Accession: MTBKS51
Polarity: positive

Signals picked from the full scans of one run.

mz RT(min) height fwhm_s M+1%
580.577 15.14 6.6e1 3 -
554.561 15.14 4.9e1 15 -
573.434 15.14 4.4e1 3 -
648.635 15.14 4.3e1 15 -
426.401 15.14 3.8e1 5 -
530.464 15.14 8.6e1 10 -
606.597 15.14 7.2e1 3 -
475.401 15.14 6.6e1 11 -
487.379 15.14 5.2e1 11 -
454.436 15.15 7.3e1 4 -
422.370 15.15 6.2e1 8 -
510.402 15.15 4.9e1 8 -
591.562 15.15 4.1e1 5 -
563.531 15.15 4.0e1 7 -
425.378 15.15 3.7e1 8 -
658.514 15.16 9.2e1 23 -
529.436 15.16 7.2e1 6 -
746.560 15.16 5.8e1 15 -
453.410 15.16 5.2e1 3 -
558.492 15.16 5.0e1 10 -
632.601 15.16 4.8e1 8 63
616.469 15.16 4.6e1 8 -
790.589 15.16 4.1e1 5 -
674.496 15.16 3.7e1 6 -
338.338 15.16 3.6e1 9 -
630.473 15.16 3.4e1 4 -
185.989 15.16 3.2e1 11 -
223.989 15.17 1.0e2 40 -
538.529 15.17 8.0e1 10 -
436.384 15.17 5.4e1 7 -
408.362 15.17 5.2e1 16 -
543.447 15.17 4.9e1 5 -
313.905 15.17 4.5e1 15 -
632.618 15.17 4.4e1 4 -
804.604 15.17 4.0e1 5 -
473.372 15.17 3.6e1 4 -
846.653 15.17 3.1e1 9 -
401.287 15.18 6.2e1 28 -
608.609 15.18 5.5e1 4 -
616.586 15.18 5.5e1 9 -
